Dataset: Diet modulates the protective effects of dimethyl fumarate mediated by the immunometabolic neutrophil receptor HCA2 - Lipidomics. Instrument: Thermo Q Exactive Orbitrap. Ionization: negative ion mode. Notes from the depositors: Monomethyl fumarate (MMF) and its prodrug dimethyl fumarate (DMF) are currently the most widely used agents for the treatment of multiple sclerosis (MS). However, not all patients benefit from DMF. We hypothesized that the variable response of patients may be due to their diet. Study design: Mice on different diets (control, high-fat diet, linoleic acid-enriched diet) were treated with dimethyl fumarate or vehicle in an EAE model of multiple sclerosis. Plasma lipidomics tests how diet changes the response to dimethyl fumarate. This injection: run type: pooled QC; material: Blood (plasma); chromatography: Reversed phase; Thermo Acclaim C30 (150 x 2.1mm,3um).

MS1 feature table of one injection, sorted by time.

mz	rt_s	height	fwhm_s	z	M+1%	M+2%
343.9664	113	4.4e4	14	-	-	-
1047.0343	114	1.3e5	35	-	-	-
283.1909	114	1.1e5	12	-	-	-
403.0652	114	9.3e4	13	-	-	-
772.9528	114	7.7e4	39	-	-	-
343.0619	114	6.1e4	7	-	-	-
726.0240	114	5.4e4	19	-	-	-
680.0486	116	2.7e5	43	-	-	-
295.1908	116	6.8e4	9	-	-	-
661.0763	116	6.4e4	23	-	-	-
713.9872	116	4.7e4	24	-	-	-
557.2376	117	2.3e5	9	-	-	-
1041.0229	117	7.8e4	17	-	-	-
651.1825	117	6.9e4	7	-	-	-
1098.0207	117	6.3e4	34	-	-	-
1090.9989	117	5.4e4	33	-	-	-
1077.9646	117	5.3e4	24	-	-	-
694.0872	117	4.7e4	16	-	-	-
377.1050	117	3.8e4	10	-	-	-
277.1802	119	1.7e5	10	-	-	-
727.0216	119	7.9e4	20	-	-	-
579.2205	119	6.2e4	9	-	-	-
333.1350	119	6.1e4	7	-	-	-
685.2881	119	5.6e4	13	-	-	-
601.2024	119	5.0e4	7	-	-	-
352.9965	119	3.9e4	24	-	-	-
724.0139	120	9.9e4	39	-	-	-
697.0225	120	6.7e4	27	-	-	-
485.0682	122	6.9e4	11	-	-	-
1064.0091	122	5.8e4	7	-	-	-
792.0003	122	4.8e4	32	-	-	-
497.1674	122	4.8e4	19	-	-	-
599.0281	122	4.6e4	20	-	-	-
1055.9840	122	4.5e4	13	-	-	-
321.1465	122	3.6e4	7	-	-	-
710.9786	123	2.1e5	43	1	43	16
377.2691	123	1.2e5	10	1	32	-
733.9729	123	5.4e4	27	-	-	-
1050.0455	123	3.2e4	10	-	-	-
704.0402	124	4.4e4	10	-	-	-
309.2065	124	4.3e4	13	-	-	-
1060.0686	126	5.3e4	15	-	-	-
615.9441	127	4.7e4	26	-	-	-
1085.9927	127	4.6e4	24	1	77	-
840.9398	127	4.1e4	20	-	-	-
547.9569	128	7.7e4	38	-	-	-
285.2065	128	3.6e4	20	-	-	-
1077.0403	128	3.6e4	9	-	-	-
586.3147	130	2.0e5	12	1	27	-
526.2936	130	8.6e4	12	1	32	-
486.9867	130	7.3e4	28	-	-	-
493.0035	130	3.8e4	24	-	-	-
610.3148	130	3.7e4	9	-	-	-
387.1554	130	3.3e4	7	-	-	-
850.9307	131	4.9e4	13	-	-	-
393.1709	131	3.2e4	12	-	-	-
315.2534	133	7.0e4	11	-	-	-
630.3020	135	4.0e4	10	-	-	-
554.9743	135	3.1e4	30	-	-	-
780.3664	136	5.8e4	10	-	-	-
379.1556	136	5.1e4	15	-	-	-
396.1455	136	3.5e4	10	-	-	-
502.2934	138	2.4e5	13	1	24	-
648.2741	138	4.8e4	8	-	-	-
818.3138	138	3.7e4	7	-	-	-
452.2778	140	3.7e5	11	1	23	-
580.2863	140	8.5e4	11	1	38	-
311.2223	140	6.6e4	13	-	-	-
391.2849	141	2.2e5	12	1	27	-
421.2259	141	1.4e5	14	1	19	-
532.2673	141	3.6e4	11	-	-	-
295.2273	141	3.1e4	15	-	-	-
902.3799	143	5.5e4	10	-	-	-
816.2943	143	4.5e4	8	-	-	-
595.2886	144	1.5e5	15	1	35	-
606.3020	144	1.4e5	11	-	-	-
880.3977	144	9.1e4	8	1	40	-
674.2890	144	8.9e4	9	-	-	-
397.2257	146	3.3e5	10	1	21	-
680.3177	146	2.5e5	11	1	37	-
327.2323	146	1.9e5	14	-	-	-
748.3046	146	1.0e5	12	-	-	-
911.3267	146	7.9e4	10	-	-	-
429.3001	146	7.5e4	10	-	-	-
979.3126	146	5.4e4	9	-	-	-
894.3454	148	7.6e4	8	-	-	-
1057.6461	150	2.7e5	11	1	64	-
441.2519	150	2.7e5	10	-	-	-
556.3247	150	2.6e5	10	1	29	-
1155.6623	150	2.5e5	11	1	53	-
485.2779	150	1.9e5	8	-	-	-
1125.6311	150	1.3e5	8	-	-	-
250.1446	150	6.2e4	7	-	-	-
724.3046	151	2.8e5	18	1	42	-
1199.6480	151	2.3e5	13	1	90	-
508.2672	151	1.7e5	10	-	-	-
1081.6461	151	1.5e5	11	1	77	-
344.0027	151	1.3e5	19	-	-	-
1335.6220	151	1.2e5	10	-	-	-
1650.9923	154	3.3e5	8	-	-	-
1311.6216	154	2.5e5	15	1	75	-
887.3260	154	2.1e5	21	1	57	-
1267.6349	154	2.0e5	11	1	77	-
792.2927	154	1.5e5	13	-	-	-
1475.6423	154	1.5e5	15	-	-	-
855.3820	154	1.2e5	21	-	-	-
632.3564	154	1.1e5	14	-	-	-
602.3453	157	2.1e5	15	-	-	-
812.5095	157	1.9e5	17	-	-	-
1019.6101	157	1.7e5	8	-	-	-
1351.7262	157	1.6e5	15	-	-	-
616.3006	157	1.2e5	17	-	-	-
1694.9772	158	3.9e5	11	1	101	-
1382.6565	158	3.9e5	11	1	66	-
608.3556	158	3.7e5	14	-	-	-
1738.9651	158	3.1e5	8	-	-	-
844.5154	158	3.1e5	11	-	-	-
1762.9663	158	2.8e5	13	1	74	-
832.3975	158	2.7e5	19	1	50	-
810.4141	158	2.3e5	19	-	-	-
1406.6561	158	2.2e5	15	1	82	-
466.2928	158	1.7e5	13	-	-	-
1830.9536	158	1.0e5	17	-	-	-
863.3260	161	3.9e5	19	1	62	-
768.2926	161	3.3e5	11	1	27	-
1073.6329	161	2.2e5	11	-	-	-
1141.6200	161	2.0e5	15	-	-	-
581.3198	161	2.0e5	15	-	-	-
1450.6433	161	2.0e5	15	1	68	-
848.3618	161	1.9e5	16	-	-	-
854.3790	161	1.8e5	21	-	-	-
931.3144	161	1.8e5	19	-	-	-
885.3097	161	1.7e5	21	1	82	-
1077.6144	161	1.7e5	11	-	-	-
556.2983	161	1.7e5	14	-	-	-
648.2906	161	1.6e5	17	-	-	-
999.3011	161	1.5e5	11	-	-	-
995.6106	161	1.3e5	9	-	-	-
1209.6031	161	1.3e5	15	-	-	-
505.2572	161	1.2e5	14	-	-	-
1053.6138	161	1.1e5	13	-	-	-
1021.2834	161	1.1e5	19	-	-	-
1167.6235	161	9.7e4	15	-	-	-
694.2876	161	9.0e4	19	-	-	-
888.3196	161	7.3e4	19	-	-	-
1355.6091	163	1.8e5	9	-	-	-
621.3035	163	1.5e5	24	-	-	-
953.2970	163	1.3e5	8	-	-	-
622.2871	163	1.1e5	19	-	-	-
836.2796	163	1.1e5	25	-	-	-
870.3445	163	9.0e4	8	-	-	-
366.9840	168	4.6e4	17	-	-	-
434.2367	168	3.4e4	8	-	-	-
345.9990	169	5.2e4	20	-	-	-
552.3305	171	2.5e5	13	1	27	-
492.3091	171	8.5e4	13	-	-	-
313.0649	171	8.2e4	18	-	-	-
351.0118	171	6.7e4	18	-	-	-
547.9570	171	5.6e4	13	-	-	-
658.3336	173	1.7e5	26	1	41	-
329.2482	173	7.2e4	15	-	-	-
357.0288	173	6.0e4	15	-	-	-
1060.6653	173	5.9e4	9	-	-	-
1127.6506	173	4.8e4	11	-	-	-
1195.6374	173	3.9e4	10	-	-	-
580.3176	173	3.8e4	9	-	-	-
418.9997	173	3.8e4	13	-	-	-
858.4143	173	3.4e4	9	-	-	-
337.2052	175	2.7e5	12	1	15	-
305.2481	175	1.8e5	21	1	20	-
682.3340	175	1.1e5	15	1	45	-
726.3218	175	9.7e4	13	1	36	-
880.2672	175	7.8e4	12	-	-	-
329.0464	175	7.7e4	12	-	-	-
409.2354	175	7.6e4	17	-	-	-
750.3206	175	6.6e4	13	-	-	-
997.2870	175	5.6e4	12	-	-	-
710.9788	175	5.6e4	17	-	-	-
830.3799	175	5.5e4	12	-	-	-
1222.6551	175	5.3e4	10	-	-	-
976.3052	175	5.3e4	10	-	-	-
794.3084	175	4.9e4	15	-	-	-
914.3366	175	4.5e4	10	-	-	-
889.3449	175	4.3e4	11	1	47	-
365.9872	175	3.9e4	13	-	-	-
378.1531	175	3.5e4	15	-	-	-
920.3516	175	3.2e4	10	-	-	-
401.0862	178	2.5e5	12	1	20	-
812.2807	178	9.4e4	13	-	-	-
929.2994	178	6.5e4	12	-	-	-
407.1870	178	4.4e4	11	-	-	-
948.2564	178	4.2e4	10	-	-	-
516.3319	181	1.3e5	19	-	-	-
344.0044	181	1.1e5	61	-	-	-
395.2435	181	8.0e4	10	-	-	-
584.2993	183	3.3e5	17	-	-	-
744.2929	183	2.7e5	23	1	33	-
598.2890	183	1.2e5	11	-	-	-
526.2934	183	1.2e5	12	-	-	-
975.3023	183	8.9e4	21	-	-	-
839.3275	185	3.1e5	14	1	73	-
1093.6203	185	2.6e5	11	-	-	-
557.3197	185	1.8e5	19	-	-	-
1402.6414	185	1.7e5	8	1	77	-
1161.6084	185	1.5e5	11	-	-	-
670.2878	185	1.5e5	8	-	-	-
361.1630	185	1.3e5	34	-	-	-
907.3153	185	1.1e5	15	-	-	-
846.3443	185	1.0e5	32	-	-	-
1059.6626	185	8.9e4	19	-	-	-
622.3340	185	8.0e4	11	-	-	-
530.3015	188	3.1e5	14	1	31	-
1692.9854	188	2.3e5	15	1	123	-
466.3321	188	1.6e5	11	-	-	-
481.2569	188	1.6e5	11	-	-	-
560.2982	188	1.5e5	22	-	-	-
1233.6055	188	1.2e5	11	-	-	-
1119.6286	188	1.2e5	22	-	-	-
1153.6661	188	1.0e5	21	-	-	-
862.3168	188	1.0e5	21	-	-	-
417.2098	188	8.9e4	17	-	-	-
624.2905	188	7.2e4	19	-	-	-
1197.6530	192	3.8e5	19	1	59	-
616.3613	192	2.8e5	19	1	53	-
1265.6395	192	2.4e5	19	1	43	-
1632.0388	192	2.3e5	12	-	-	-
1272.6816	192	1.3e5	19	-	-	-
1360.6699	192	1.3e5	20	1	73	-
1187.6181	192	1.0e5	17	-	-	-
1590.0691	194	3.9e5	14	-	-	-
1658.0549	194	3.4e5	17	-	-	-
1583.0229	194	3.3e5	14	-	-	-
587.4057	194	2.5e5	8	-	-	-
1651.0128	194	2.0e5	17	-	-	-
610.3715	194	1.9e5	20	-	-	-
1237.7539	194	1.8e5	11	-	-	-
425.2574	194	1.7e5	11	-	-	-
287.2857	194	5.0e4	14	-	-	-
1230.7107	197	3.9e5	11	1	81	-
709.3644	197	3.1e5	14	1	46	-
580.3612	197	3.1e5	14	1	26	-
1223.6676	197	3.0e5	11	1	79	37
1298.6992	197	2.8e5	11	1	43	-
556.3174	197	1.9e5	23	-	-	-
617.4151	197	1.7e5	11	-	-	-
865.3451	197	1.6e5	23	1	59	-
1752.0613	197	1.1e5	8	-	-	-
980.6704	197	1.0e5	11	-	-	-
563.3612	197	8.3e4	14	-	-	-
1064.6902	200	2.8e5	17	-	-	-
1006.6856	200	2.6e5	8	1	41	-
770.3084	200	2.1e5	14	-	-	-
1071.7331	200	1.8e5	14	-	-	-
1291.6570	200	1.7e5	11	-	-	-
511.3167	200	1.4e5	11	-	-	-
1132.6748	200	1.3e5	17	-	-	-
933.3291	200	8.1e4	11	-	-	-
624.3042	200	8.1e4	11	-	-	-
906.2833	200	6.6e4	11	-	-	-
611.3305	203	2.7e5	13	-	-	-
553.3249	203	1.8e5	11	-	-	-
484.3311	203	1.8e5	11	-	-	-
604.2873	203	5.2e4	11	-	-	-
679.3179	206	8.7e4	11	-	-	-
747.3060	206	7.7e4	8	-	-	-
2014.2258	206	7.2e4	11	1	87	-
1970.2012	206	6.8e4	11	1	127	-
2058.2479	206	6.5e4	11	1	99	-
1882.1486	208	9.9e4	14	1	89	51
1927.1787	208	9.6e4	11	1	55	-
524.3360	208	9.2e4	16	-	-	-
1838.1253	208	8.9e4	15	1	101	56
464.3150	208	7.7e4	11	1	26	-
660.3504	208	5.9e4	14	1	45	-
351.0126	208	3.7e4	35	-	-	-
335.0476	208	3.5e4	28	-	-	-
307.2643	208	3.3e4	15	-	-	-
728.3378	208	3.3e4	11	-	-	-
365.9878	208	3.1e4	33	-	-	-
653.4072	211	1.5e5	11	1	48	-
1794.0982	211	9.0e4	15	1	93	44
691.3995	211	7.7e4	11	-	-	-
701.4287	211	4.5e4	8	1	39	-
357.0296	211	3.6e4	32	-	-	-
366.9847	211	3.3e4	29	-	-	-
483.7979	214	1.0e5	8	-	-	-
469.7817	214	9.8e4	10	-	-	-
1750.0727	214	7.8e4	20	1	101	-
410.2708	214	4.6e4	12	1	28	-
465.7877	214	3.5e4	8	-	-	-
526.3525	216	3.7e5	12	1	30	5
1706.0485	216	8.2e4	17	1	79	48
1662.0226	216	6.9e4	16	1	89	48
494.2900	218	1.0e5	11	1	31	-
622.3356	218	8.1e4	14	1	28	-
436.2842	218	6.1e4	11	1	27	-
1617.9955	218	5.9e4	16	1	79	42
690.3231	218	4.8e4	15	1	37	-
505.3334	218	3.6e4	8	-	-	-
758.3110	218	3.6e4	11	-	-	-
413.3070	218	3.3e4	11	-	-	-
1229.3342	220	1.2e5	14	1	81	36
674.1856	220	8.1e4	17	1	38	-
1573.9676	220	4.2e4	15	1	97	44
676.1643	220	3.8e4	25	1	41	-
568.1784	220	3.4e4	17	-	-	-
1529.9415	220	3.1e4	14	1	72	43
492.3471	223	2.3e5	11	1	28	-
552.3686	223	2.0e5	11	1	33	-
682.1514	223	1.7e5	19	1	48	10
750.1390	223	1.6e5	19	1	43	12
658.1745	223	5.5e4	22	1	55	-
672.1237	223	4.3e4	14	1	34	33
624.1459	223	3.3e4	19	1	43	-
981.1509	223	3.3e4	17	1	53	-
636.1461	223	3.1e4	19	1	48	-
600.1686	223	3.1e4	15	1	29	-
540.1631	223	3.1e4	19	-	-	-
599.3218	225	2.9e5	9	1	27	-
580.3634	225	9.1e4	12	1	39	-
674.2215	225	7.5e4	17	1	50	-
520.3419	225	6.7e4	12	1	32	-
818.1268	225	6.3e4	17	1	44	-
886.1139	225	5.3e4	14	1	38	-
524.3005	225	4.9e4	12	-	-	-
520.3057	225	3.6e4	9	-	-	-
462.3001	225	3.2e4	9	-	-	-
740.1107	225	3.2e4	17	1	45	45
571.1129	226	9.0e4	10	1	54	66
603.1156	226	8.9e4	8	1	38	-
620.1056	226	7.6e4	6	1	32	15
593.0865	226	7.5e4	8	1	39	55
513.0647	226	6.4e4	6	1	25	-
720.0129	226	5.5e4	10	-	-	-
387.0351	226	4.8e4	8	-	-	-
722.0107	226	4.4e4	8	1	53	29
664.0648	226	3.4e4	8	-	-	-
680.0584	228	3.0e5	10	1	50	33
670.0305	228	2.1e5	8	1	58	65
1124.1916	228	9.6e4	6	1	86	83
489.2785	228	9.5e4	10	1	33	-
730.0419	228	7.6e4	10	1	54	46
678.0816	228	7.0e4	10	1	44	-
696.4546	228	6.6e4	10	1	44	-
660.0019	228	4.5e4	8	1	48	87
721.0134	228	4.4e4	8	-	-	-
581.1418	228	4.3e4	10	1	51	-
467.3174	228	3.7e4	10	-	-	-
694.0750	228	3.4e4	8	1	48	-
297.0473	228	3.2e4	10	-	-	-
424.2865	229	1.2e5	9	1	25	-
535.4014	229	3.6e4	10	-	-	-
618.3790	229	3.6e4	14	1	35	-
365.2373	229	3.5e4	9	-	-	-
694.4313	231	9.9e4	16	1	41	-
634.4107	231	4.3e4	9	1	39	-
1205.5138	231	3.7e4	9	-	-	-
520.9109	233	5.5e4	20	-	-	-
615.9457	233	5.4e4	34	-	-	-
588.8993	233	5.3e4	16	-	-	-
327.2332	233	5.0e4	9	-	-	-
378.1540	233	3.9e4	20	-	-	-
683.9335	233	3.1e4	31	-	-	-
311.1685	236	8.0e4	80	-	-	-
1285.6586	238	2.7e5	13	1	56	48
568.4085	238	2.6e5	13	-	-	-
694.3080	238	1.6e5	15	1	32	37
762.2953	238	1.5e5	15	-	-	-
957.3286	238	1.2e5	17	1	57	-
890.3471	238	1.1e5	13	-	-	-
353.2480	238	1.1e5	11	-	-	-
830.2836	238	9.2e4	18	-	-	-
653.3390	238	9.0e4	15	-	-	-
1568.6395	238	8.5e4	17	-	-	-
748.3634	238	6.6e4	16	-	-	-
952.3281	238	6.1e4	18	-	-	-
1489.6174	238	5.9e4	15	-	-	-
854.3287	238	5.6e4	25	-	-	-
874.3773	238	5.5e4	15	-	-	-
816.3516	238	4.9e4	23	-	-	-
1636.6351	238	4.8e4	16	-	-	-
764.2936	238	4.8e4	17	-	-	-
1094.3089	238	4.6e4	20	-	-	-
414.3389	238	4.1e4	35	-	-	-
1584.6283	238	4.0e4	13	-	-	-
1431.6611	240	3.7e5	13	1	63	32
1081.6963	240	3.4e5	9	1	69	63
867.3593	240	3.0e5	12	1	57	-
1390.7233	240	2.9e5	9	1	44	27
2411.3908	240	2.9e5	9	-	-	-
361.1631	240	2.7e5	17	1	15	-
1458.7078	240	2.4e5	9	1	57	33
1176.6999	240	2.3e5	9	-	-	-
1309.7000	240	2.2e5	9	1	46	-
585.3514	240	1.9e5	13	1	36	-
2023.0028	240	1.8e5	9	1	72	-
1241.7141	240	1.8e5	12	-	-	-
1244.6851	240	1.7e5	12	1	70	-
1173.7278	240	1.7e5	9	-	-	-
293.1758	240	1.7e5	22	1	22	-
